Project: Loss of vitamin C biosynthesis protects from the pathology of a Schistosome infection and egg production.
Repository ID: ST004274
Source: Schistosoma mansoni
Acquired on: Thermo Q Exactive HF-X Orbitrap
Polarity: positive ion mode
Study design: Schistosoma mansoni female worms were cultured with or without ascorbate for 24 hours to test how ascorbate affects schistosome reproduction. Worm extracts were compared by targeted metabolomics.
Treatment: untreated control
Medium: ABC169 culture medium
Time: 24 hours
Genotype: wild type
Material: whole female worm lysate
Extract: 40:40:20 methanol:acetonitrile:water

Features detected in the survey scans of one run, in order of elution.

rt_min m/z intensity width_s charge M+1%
6.64 98.919 1.5e5 5 - -
6.64 136.940 1.1e5 15 - -
6.64 158.012 1.0e5 6 - -
6.64 89.079 8.3e4 17 - -
6.66 163.115 2.7e6 6 1 5
6.66 140.001 7.2e5 9 - -
6.66 162.109 4.4e5 6 - -
6.66 162.073 2.6e5 10 - -
6.66 310.175 2.3e5 9 - -
6.66 117.067 1.4e5 7 - -
6.66 114.893 8.1e4 9 - -
6.66 206.026 7.9e4 7 - -
6.66 264.071 6.8e4 7 - -
6.67 206.991 4.4e5 17 - -
6.67 182.076 4.0e5 8 - -
6.67 182.031 3.0e5 13 - -
6.67 208.990 2.8e5 20 - -
6.67 160.133 2.4e5 15 - -
6.67 109.064 1.2e5 14 - -
6.67 81.070 9.0e4 11 - -
6.67 195.122 6.1e4 9 - -
6.69 147.044 1.7e6 8 1 5
6.69 162.108 4.4e5 9 - -
6.69 226.044 3.1e5 13 - -
6.69 112.895 2.9e5 25 - -
6.69 305.097 1.6e5 6 - -
6.69 346.331 1.2e5 15 - -
6.69 162.098 8.5e4 9 - -
6.71 122.081 1.6e6 11 - -
6.71 95.049 1.3e6 9 - -
6.71 176.139 8.7e5 16 - -
6.71 144.101 4.0e5 7 - -
6.71 137.059 1.8e5 7 - -
6.71 127.086 1.6e5 13 - -
6.71 208.075 1.4e5 11 - -
6.71 260.113 9.4e4 9 - -
6.71 178.086 9.0e4 11 - -
6.71 281.052 8.1e4 6 - -
6.73 79.990 5.5e5 22 - -
6.73 274.186 5.2e5 10 1 17
6.73 166.057 4.2e5 13 - -
6.73 121.064 3.9e5 10 - -
6.73 242.018 1.9e5 11 - -
6.73 223.107 1.5e5 8 - -
6.73 159.112 1.3e5 30 - -
6.73 98.060 1.2e5 21 - -
6.73 155.081 9.1e4 14 - -
6.73 421.172 8.6e4 11 - -
6.73 188.070 7.5e4 10 - -
6.75 227.113 3.3e5 9 - -
6.75 93.045 1.6e5 7 - -
6.75 162.077 1.2e5 8 - -
6.75 228.097 1.0e5 5 - -
6.75 124.025 9.6e4 13 - -
6.75 637.304 6.2e4 6 - -
6.77 244.129 1.8e6 7 1 10
6.77 244.093 6.5e5 7 - -
6.77 104.992 5.2e5 8 - -
6.77 230.139 2.1e5 33 - -
6.77 103.054 2.0e5 14 - -
6.77 266.075 1.7e5 7 - -
6.77 115.086 1.7e5 7 - -
6.77 282.049 1.2e5 6 - -
6.77 134.081 9.9e4 17 - -
6.77 164.070 9.8e4 10 - -
6.77 286.139 7.9e4 9 - -
6.79 118.088 4.8e5 16 - -
6.79 182.085 4.2e5 11 - -
6.79 124.087 3.6e5 35 - -
6.79 106.086 2.1e5 16 - -
6.79 118.090 1.5e5 6 - -
6.79 194.128 1.4e5 13 - -
6.79 390.135 1.2e5 8 - -
6.79 107.049 1.2e5 21 - -
6.79 129.065 9.2e4 13 - -
6.79 181.097 7.1e4 9 - -
6.81 172.152 1.1e5 27 - -
6.81 94.065 1.1e5 9 - -
6.83 104.113 4.9e5 6 - -
6.83 80.948 4.5e5 33 - -
6.83 203.102 2.4e5 11 - -
6.83 117.067 1.5e5 8 - -
6.83 182.091 1.3e5 13 - -
6.83 78.956 9.3e4 19 - -
6.85 109.076 2.1e5 34 - -
6.85 385.152 1.5e5 16 - -
6.85 300.201 1.0e5 22 - -
6.85 156.983 9.2e4 17 - -
6.85 278.122 8.8e4 8 - -
6.85 235.080 7.1e4 10 - -
6.86 170.092 1.2e6 9 - -
6.86 147.076 4.5e5 6 - -
6.86 144.065 2.4e5 26 - -
6.86 257.124 2.3e5 10 - -
6.86 406.130 2.0e5 16 - -
6.86 101.071 1.4e5 15 - -
6.86 447.116 1.4e5 6 - -
6.86 810.598 9.5e4 23 - -
6.88 248.123 3.6e5 8 - -
6.88 118.089 2.7e5 14 - -
6.88 125.071 2.5e5 36 - -
6.88 458.345 1.7e5 18 - -
6.88 345.223 1.5e5 17 - -
6.88 782.567 1.4e5 31 - -
6.88 757.370 1.2e5 6 - -
6.90 105.104 6.3e5 8 - -
6.90 378.131 4.6e5 10 - -
6.90 218.113 4.0e5 7 - -
6.90 96.922 3.8e5 23 - -
6.90 240.094 1.7e5 8 - -
6.90 502.372 1.5e5 10 - -
6.92 127.050 1.8e6 7 - -
6.92 175.107 5.6e5 15 - -
6.92 104.992 2.7e5 11 - -
6.92 82.945 2.3e5 15 - -
6.92 89.071 1.5e5 13 - -
6.92 247.183 1.2e5 7 - -
6.92 221.041 9.2e4 10 - -
6.92 145.133 8.3e4 22 - -
6.94 207.097 5.7e5 7 - -
6.94 70.066 5.2e5 10 - -
6.94 81.045 3.5e5 11 - -
6.94 104.400 1.4e5 10 - -
6.94 221.185 8.2e4 5 - -
6.96 230.113 1.5e6 8 - -
6.96 205.068 9.0e5 17 - -
6.96 177.086 5.1e5 7 - -
6.96 213.122 4.1e5 21 - -
6.96 281.112 1.2e5 7 - -
6.96 206.101 9.8e4 11 - -
6.96 100.353 8.9e4 8 - -
6.98 159.076 2.4e5 19 - -
6.98 233.063 1.8e5 11 - -
6.98 224.112 1.2e5 14 - -
7.00 194.102 7.7e5 15 - -
7.00 197.089 1.9e5 7 - -
7.00 110.071 1.9e5 15 - -
7.00 123.084 1.5e5 11 - -
7.00 144.982 1.2e5 21 - -
7.02 338.181 8.0e5 11 - -
7.02 103.235 2.7e5 16 - -
7.02 575.127 2.7e5 15 - -
7.02 223.063 2.2e5 10 - -
7.02 385.127 2.1e5 13 - -
7.04 148.113 6.3e5 17 - -
7.04 103.828 4.7e5 16 - -
7.04 104.387 4.7e5 8 - -
7.04 243.108 4.5e5 13 - -
7.04 105.042 2.6e5 19 - -
7.05 188.035 1.2e6 8 - -
7.05 277.061 3.8e5 15 - -
7.05 234.108 3.4e5 9 - -
7.05 313.142 2.8e5 14 - -
7.05 402.179 2.3e5 3 - -
7.05 176.091 1.8e5 16 - -
7.05 77.869 1.2e5 18 - -
7.07 204.008 5.7e5 10 - -
7.07 149.026 3.9e5 6 - -
7.07 219.026 3.3e5 11 - -
7.07 256.090 3.2e5 15 - -
7.07 270.119 2.9e5 10 - -
7.07 295.102 1.8e5 11 - -
7.07 173.091 1.7e5 20 - -
7.09 250.050 2.7e6 16 1 13
7.09 407.074 7.3e5 8 - -
7.09 263.073 3.1e5 14 - -
7.09 284.134 2.5e5 12 - -
7.09 174.087 1.9e5 10 - -
7.09 384.064 1.7e5 9 - -
7.09 322.999 1.4e5 10 - -
7.09 97.076 1.4e5 11 - -
7.09 236.072 1.2e5 13 - -
7.09 88.021 1.1e5 11 - -
7.09 253.129 1.1e5 9 - -
7.11 234.076 2.2e6 14 - -
7.11 203.052 1.4e6 10 - -
7.11 391.100 5.6e5 10 - -
7.11 198.096 3.1e5 6 - -
7.11 244.078 3.0e5 9 - -
7.11 300.470 2.2e5 16 - -
7.13 198.089 4.5e5 6 - -
7.13 150.058 4.3e5 8 - -
7.13 280.004 3.2e5 11 - -
7.13 156.076 2.2e5 12 - -
7.13 490.121 2.2e5 10 - -
7.13 307.025 2.1e5 8 - -
7.13 383.115 1.9e5 9 - -
7.13 445.162 1.8e5 18 - -
7.13 80.337 1.4e5 11 - -
7.15 213.098 7.9e5 12 - -
7.15 286.139 5.3e5 9 - -
7.15 247.139 3.4e5 11 - -
7.15 258.142 2.9e5 11 - -
7.15 354.024 2.1e5 18 - -
7.15 334.159 2.1e5 6 - -
7.17 104.115 1.3e6 10 - -
7.17 104.101 1.0e6 5 - -
7.17 104.101 1.0e6 25 - -
7.17 246.180 9.6e5 23 - -
7.17 252.143 6.4e5 9 - -
7.17 126.055 4.3e5 16 - -
7.17 781.855 2.6e5 14 - -
7.17 104.989 2.3e5 28 - -
7.17 103.236 2.1e5 22 - -
7.17 113.071 1.3e5 8 - -
7.19 261.144 1.0e6 10 - -
7.19 786.161 4.4e5 7 - -
7.19 296.076 3.5e5 12 - -
7.19 485.117 3.4e5 10 - -
7.19 234.108 3.2e5 7 - -
7.19 103.828 2.8e5 11 - -
7.19 665.116 2.5e5 8 - -
7.19 130.159 2.4e5 5 - -
7.21 74.060 1.4e6 8 - -
7.21 247.128 1.1e6 18 - -
7.21 132.073 6.2e5 9 - -
7.22 116.107 2.5e5 7 - -
7.22 76.039 2.5e5 11 - -
7.26 507.152 4.1e5 16 - -
7.28 104.088 1.3e6 12 - -
7.28 280.099 7.8e5 17 - -
7.28 149.023 4.2e5 11 - -
7.30 86.060 1.2e6 20 - -
7.30 258.136 8.5e5 15 - -
7.30 98.984 7.6e5 12 - -
7.30 132.049 5.7e5 9 - -
7.32 491.178 1.0e6 25 - -
7.32 280.083 8.4e5 19 - -
7.32 469.196 6.4e5 14 - -
7.32 483.117 5.8e5 15 - -
7.32 280.179 5.1e5 22 - -
7.32 611.125 2.6e5 5 - -
7.32 134.081 2.4e5 8 - -
7.34 389.178 1.1e6 14 - -
7.34 260.171 7.2e5 14 - -
7.34 595.152 6.6e5 15 - -
7.34 545.178 6.2e5 10 - -
7.34 162.075 4.8e5 26 - -
7.36 344.090 7.1e5 10 - -
7.36 725.242 6.2e5 15 - -
7.36 316.163 4.9e5 7 - -
7.36 575.128 4.8e5 11 - -
7.36 70.022 3.9e5 23 - -
7.38 298.063 2.4e6 22 - -
7.38 794.296 2.0e6 7 - -
7.38 284.106 1.2e6 9 - -
7.38 225.387 1.1e6 9 - -
7.38 523.197 8.7e5 10 - -
7.38 261.565 8.0e5 11 - -
7.38 534.185 6.0e5 6 - -
7.38 254.722 5.9e5 11 - -
7.38 300.470 5.6e5 17 - -
7.38 338.050 4.1e5 17 - -
7.38 748.280 4.0e5 6 - -
7.38 198.097 3.9e5 12 - -
7.38 97.076 3.6e5 16 - -
7.38 283.109 3.5e5 6 - -
7.38 77.845 3.3e5 11 - -
7.38 77.812 2.9e5 16 - -
7.38 240.098 2.9e5 8 - -
7.39 166.026 4.1e5 14 - -
7.39 77.879 2.5e5 29 - -
7.39 70.022 2.5e5 19 - -
7.41 258.125 2.0e6 10 - -
7.41 258.133 1.8e6 12 - -
7.41 259.204 1.7e6 10 - -
7.41 257.022 1.7e6 7 - -
7.41 131.081 1.6e6 17 - -
7.41 236.991 4.6e5 16 - -
7.41 292.155 3.9e5 7 - -
7.41 537.514 3.9e5 6 - -
7.41 140.010 3.7e5 9 - -
7.43 258.123 2.4e6 9 - -
7.43 446.157 2.1e6 10 1 18
7.43 468.140 1.8e6 9 - -
7.43 98.984 1.2e6 9 - -
7.43 445.161 6.4e5 7 - -
7.43 89.354 3.6e5 6 - -
7.43 77.823 3.0e5 20 - -
7.43 194.102 2.4e5 17 - -
7.45 484.113 1.7e6 28 1 25
7.45 91.052 1.0e6 14 - -
7.45 467.144 6.0e5 10 - -
7.45 361.086 5.7e5 18 - -
7.45 391.100 4.8e5 8 - -
7.45 230.096 4.6e5 10 - -
7.45 103.058 3.7e5 11 - -
7.47 250.050 1.7e6 15 - -
7.47 234.076 1.2e6 11 - -
7.47 230.078 7.8e5 8 - -
7.47 104.127 7.2e5 8 - -
7.47 407.074 4.9e5 6 - -
7.47 217.129 3.0e5 7 - -
7.47 109.076 2.3e5 8 - -
7.49 90.058 1.3e6 6 - -
7.49 741.251 4.6e5 11 - -
7.49 322.105 3.9e5 7 - -
7.51 719.269 4.6e5 10 - -
7.51 586.030 2.5e5 7 - -
7.53 126.022 1.1e6 9 - -
7.53 429.087 3.3e5 11 - -
7.55 191.040 1.2e6 10 - -
7.55 249.155 3.3e5 12 - -
7.55 757.225 2.6e5 5 - -
7.56 106.086 1.9e6 14 - -
7.56 102.091 3.0e5 20 - -
7.58 130.022 1.1e6 8 - -
7.58 132.066 8.2e5 14 - -
7.58 132.068 6.8e5 12 - -
7.58 349.116 4.3e5 10 - -
7.58 115.050 3.9e5 7 - -
7.60 132.073 2.6e6 8 - -
7.60 132.048 1.9e6 8 - -
7.60 147.042 1.8e6 7 - -
7.60 130.047 1.4e6 7 - -
7.60 132.086 1.1e6 5 - -
7.60 147.067 7.4e5 15 - -
7.60 207.014 6.4e5 10 - -
7.60 130.058 6.0e5 14 - -
7.60 286.150 3.1e5 12 - -
7.60 702.070 3.0e5 7 - -
7.60 99.055 2.9e5 8 - -
7.60 147.547 2.9e5 11 - -
7.60 131.678 2.9e5 11 - -
7.60 145.615 2.8e5 11 - -
7.60 91.053 2.8e5 20 - -
7.60 375.064 1.9e5 6 - -
7.62 148.073 1.8e6 11 - -
7.62 343.163 1.6e6 12 1 20
7.62 686.095 9.8e5 10 1 39
7.62 131.047 5.9e5 17 - -
7.62 72.056 5.3e5 8 - -
7.62 82.065 5.1e5 12 - -
7.62 130.039 5.0e5 12 - -
7.62 130.056 4.5e5 11 - -
7.62 564.048 4.4e5 12 - -
7.62 146.608 3.0e5 11 - -
7.62 84.039 2.4e5 14 - -
7.62 132.477 2.2e5 9 - -
7.64 229.117 1.3e6 17 - -
7.64 80.049 1.1e6 15 - -
7.64 225.385 7.6e5 14 - -
7.64 332.561 6.4e5 9 - -
7.64 290.134 5.2e5 8 - -
7.64 162.076 5.0e5 12 - -
7.64 152.031 3.7e5 9 - -
7.64 187.030 3.4e5 12 - -
7.64 86.035 3.0e5 10 - -
7.64 225.053 2.6e5 7 - -
7.64 186.123 2.4e5 28 - -
7.64 127.086 2.2e5 18 - -
7.64 77.811 2.2e5 16 - -
7.64 315.126 2.1e5 7 - -
7.64 120.080 1.8e5 14 - -
7.66 133.073 2.2e6 11 - -
7.66 247.128 1.3e6 8 - -
7.66 300.470 3.5e5 19 - -
7.66 133.338 2.1e5 12 - -
7.68 147.089 8.6e5 8 - -
7.68 147.088 8.3e5 12 - -
7.68 132.088 7.8e5 9 - -
7.68 147.065 7.4e5 12 - -
7.68 147.062 7.0e5 10 - -
7.68 148.559 2.9e5 12 - -
7.68 358.163 2.6e5 18 - -
7.68 77.822 2.5e5 11 - -
7.68 77.879 2.3e5 12 - -
7.70 147.044 2.7e6 8 - -
7.70 132.081 1.4e6 7 - -
7.70 115.050 2.9e5 8 - -
7.70 310.175 2.5e5 15 - -
7.72 147.081 2.2e6 10 - -
7.72 314.112 2.0e6 8 - -
7.72 147.086 1.2e6 6 - -
7.72 146.081 1.1e6 18 - -
7.72 168.039 1.1e6 6 - -
7.72 128.070 8.7e5 33 - -
7.72 124.087 6.5e5 7 - -
7.72 84.030 6.0e5 8 - -
7.72 170.057 5.6e5 5 - -
7.72 72.044 5.2e5 10 - -
7.72 299.112 3.9e5 8 - -
7.72 84.047 3.8e5 8 - -
7.72 84.048 2.4e5 8 - -
7.73 168.003 9.0e5 10 - -
7.73 126.022 8.4e5 11 - -
7.73 540.070 4.8e5 8 - -
7.73 951.039 4.4e5 8 - -
7.73 257.090 4.0e5 5 - -
7.73 355.069 3.2e5 11 - -
7.73 691.132 2.6e5 6 - -
7.73 168.029 2.5e5 7 - -
7.75 524.097 1.2e6 8 - -
7.75 258.144 7.8e5 10 - -
7.75 502.114 4.1e5 7 - -
7.75 383.098 3.8e5 11 - -
7.75 323.144 3.2e5 12 - -
7.77 205.999 1.8e6 14 - -
7.77 87.044 7.4e5 9 - -
7.77 169.040 6.9e5 10 - -
